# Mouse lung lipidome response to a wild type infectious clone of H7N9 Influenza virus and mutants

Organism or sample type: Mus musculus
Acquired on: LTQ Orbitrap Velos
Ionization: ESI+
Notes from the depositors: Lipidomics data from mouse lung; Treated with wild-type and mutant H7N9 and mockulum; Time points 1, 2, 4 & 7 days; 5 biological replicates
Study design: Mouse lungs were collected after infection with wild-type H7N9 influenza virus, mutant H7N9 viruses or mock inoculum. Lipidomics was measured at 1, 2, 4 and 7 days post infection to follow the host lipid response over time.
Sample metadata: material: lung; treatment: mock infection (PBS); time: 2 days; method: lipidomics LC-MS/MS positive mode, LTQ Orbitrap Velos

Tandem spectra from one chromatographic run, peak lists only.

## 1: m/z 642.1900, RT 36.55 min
597.093 100
299.074 77
373.080 54
537.225 52
281.065 45
623.619 42
357.125 39
282.990 37
297.097 35
371.006 30
624.476 28
282.101 23
372.245 21
355.058 20
297.966 18
375.034 18
356.139 16
607.484 15
301.062 15
625.500 13
579.326 12
584.507 10

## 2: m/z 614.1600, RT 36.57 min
597.087 100
373.092 22
357.071 21
299.039 20
280.998 17
297.033 13
371.064 13
283.021 13
282.096 10
372.180 9
356.124 8
359.119 8
301.017 8
355.014 8
298.010 8
375.041 6
358.040 5
595.391 4
551.507 4
569.445 3

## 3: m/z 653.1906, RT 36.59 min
637.038 100
635.516 35
415.034 29
447.196 26
597.407 22
634.740 17
369.251 12
593.156 12
341.318 12
468.384 9
595.299 8
590.515 7
617.864 7
391.155 6
467.437 6
607.657 5
379.186 5
579.300 5
281.031 4
397.236 4
608.548 4
623.235 4

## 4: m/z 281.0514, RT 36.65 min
263.192 100
264.191 25
245.262 22
235.260 18
221.203 15
105.025 8
205.116 6
123.082 6
223.201 5
207.191 5
193.161 5
149.077 5
246.240 4
117.151 4
137.080 3
153.124 3
265.052 3
179.213 3
239.197 3

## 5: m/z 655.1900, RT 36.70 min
638.405 100
637.269 74
639.143 59
599.314 40
341.317 37
371.325 28
595.684 25
550.048 24
591.917 23
417.093 19
611.504 19
596.813 18
610.443 16
619.756 15
609.486 13
513.483 13
449.266 13
315.383 12
201.163 12
177.177 12
551.286 12
573.312 12

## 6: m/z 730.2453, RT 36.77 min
445.067 100
429.049 71
371.044 57
355.036 43
667.163 35
280.974 16
222.941 16
519.186 13
296.953 12
206.915 9
589.496 7
666.530 7
650.992 6
341.046 6
503.185 3
711.848 3
266.981 3

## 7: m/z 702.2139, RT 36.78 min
445.132 100
667.033 92
429.107 67
371.102 60
684.683 50
685.558 36
644.527 36
355.115 35
683.906 24
297.156 22
626.553 18
281.104 14
517.424 13
639.548 11
642.542 10
315.016 10
670.542 9
507.198 9
364.308 8
616.926 8
222.986 8
519.224 7

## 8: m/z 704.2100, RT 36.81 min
686.540 100
669.193 84
184.021 73
447.195 41
519.477 33
431.151 31
445.072 24
653.200 18
446.111 18
371.065 18
572.398 18
429.176 15
373.073 15
645.879 14
687.438 14
282.052 12
585.950 11
564.451 11
510.221 11
222.990 10
281.088 9
425.652 9

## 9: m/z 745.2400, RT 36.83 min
727.667 100
727.013 48
647.630 44
728.415 38
490.014 34
184.107 34
685.623 32
435.225 32
604.549 28
560.573 27
433.312 26
686.967 24
580.203 23
689.466 21
463.328 18
668.385 18
461.323 17
519.360 16
615.468 15
646.835 15
671.119 14
687.588 14

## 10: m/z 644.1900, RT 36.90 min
626.476 100
599.208 63
299.071 44
375.205 40
373.204 37
298.123 32
283.067 32
297.105 29
627.465 28
359.115 26
584.538 24
357.142 22
545.519 21
581.452 21
281.114 20
372.077 20
625.514 19
301.022 18
609.511 14
513.436 14
374.262 14
539.385 14

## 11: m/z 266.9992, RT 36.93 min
249.128 100
211.111 23
231.136 18
209.242 16
169.126 14
221.170 13
239.137 11
249.969 9
207.149 9
155.045 8
193.116 7
123.105 5
203.161 5
223.070 5
184.970 4
149.127 4
139.086 4
113.135 4
127.006 4
109.145 3
151.170 3
153.142 3

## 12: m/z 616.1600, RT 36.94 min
599.245 100
598.625 39
299.124 27
283.115 25
597.972 23
301.106 17
357.144 17
373.155 15
375.146 15
282.061 12
359.157 10
300.181 10
284.042 10
553.472 9
281.084 9
298.266 8
374.154 8
297.129 7
371.273 7
285.142 6
571.474 5
528.539 5

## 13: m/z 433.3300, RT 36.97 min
320.910 100
293.127 76
307.175 67
275.056 58
127.080 52
289.155 51
322.903 48
141.029 42
415.268 29
85.102 28
377.176 16
345.066 15
99.105 15
148.968 13
210.903 12
388.395 11
318.989 8
167.011 8
416.352 8
208.975 8
335.301 7
239.107 7

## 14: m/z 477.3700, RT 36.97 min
109.102 100
459.433 52
205.936 44
447.512 41
435.986 41
181.084 41
202.821 40
104.107 40
228.859 36
120.985 35

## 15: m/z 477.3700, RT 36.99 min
432.325 100
459.378 43
460.285 24
431.447 22
403.256 7
419.663 6
433.056 4
233.152 4
441.440 4
401.096 4
251.228 3
283.199 3
390.170 3
327.315 3
269.209 3
386.944 3

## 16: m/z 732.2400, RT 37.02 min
184.041 100
447.118 50
431.182 30
669.111 30
445.196 26
373.132 20
446.128 20
429.170 19
371.163 17
355.134 16
357.146 16
430.208 12
372.200 10
714.704 9
521.224 8
356.145 7
281.086 5
591.661 5
653.271 5
224.144 4
297.191 4
283.031 4

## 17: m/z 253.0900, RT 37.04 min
211.102 100
235.177 85
195.033 71
193.002 21
217.232 19
207.250 13
169.028 13
197.175 12
236.040 5
225.165 5
164.972 4
147.148 4
121.068 4
189.204 4
155.102 3

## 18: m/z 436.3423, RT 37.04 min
100.112 100
98.984 53
149.023 28
324.233 16
210.952 9
167.034 7
96.912 6
240.124 5
259.840 5
95.110 5
151.056 5
219.079 5
348.938 5
418.226 5
318.336 5
425.209 4
266.899 4
302.813 4

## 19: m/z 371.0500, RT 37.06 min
195.036 100
116.968 14
329.008 11
310.997 10
268.950 8
371.055 6
355.070 5
353.044 4
285.010 4

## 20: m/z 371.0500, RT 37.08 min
355.057 100
329.001 49
259.122 27
195.029 14
353.105 14
147.007 8
241.216 8
129.011 8
294.979 6
355.668 5
311.184 5
326.282 4

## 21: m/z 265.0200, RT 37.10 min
247.158 100
205.083 20
219.139 17
207.147 16
229.239 14
248.044 13
151.063 11
221.114 9
109.089 8
222.979 8
209.178 7
221.961 7
191.144 7
148.995 6
165.078 6
123.075 5
137.104 4
196.084 4
237.255 4
245.879 4
153.149 4
125.126 4

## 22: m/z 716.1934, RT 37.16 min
653.093 100
505.074 15
637.094 12
371.058 5
671.265 4
489.098 4
431.061 3

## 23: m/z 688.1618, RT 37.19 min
653.139 100
671.008 12
505.120 10
637.160 9
371.082 5
431.156 5

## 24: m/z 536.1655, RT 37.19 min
299.062 100
281.052 76
149.045 55
415.037 45
344.977 23
359.029 16
221.085 11
167.056 11
223.064 9
341.019 9
326.966 6
239.095 5
225.043 4
147.066 4
424.213 3

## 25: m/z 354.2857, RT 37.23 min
103.057 100
175.085 76
337.233 39
267.010 22
336.391 10
309.182 4

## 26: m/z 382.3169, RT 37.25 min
103.016 100
175.022 59
364.294 32
337.211 31
365.278 11
338.108 7
346.363 5
382.317 5
322.275 4
347.324 4

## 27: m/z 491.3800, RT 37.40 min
403.135 100
473.396 98
474.292 36
446.484 31
428.313 24
455.507 24
402.133 23
431.394 22
435.292 20
401.007 19
433.399 19
392.408 16
449.364 12
429.315 12
195.202 10
373.228 10
427.503 10
404.052 10
361.128 9
329.082 8
475.313 7
341.008 7

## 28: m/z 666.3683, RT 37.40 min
621.311 100
509.185 42
565.247 10
335.177 10
453.123 9
433.155 9
279.114 8
271.207 6
223.052 4
215.143 3

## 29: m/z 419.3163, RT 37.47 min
275.081 100
127.081 43
148.985 20
293.137 17
85.106 12
289.154 12
261.116 10
141.099 6
401.341 4
113.149 3

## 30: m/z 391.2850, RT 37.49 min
148.969 100
279.089 95
113.083 35
261.029 23
166.916 18
71.035 12
373.314 5
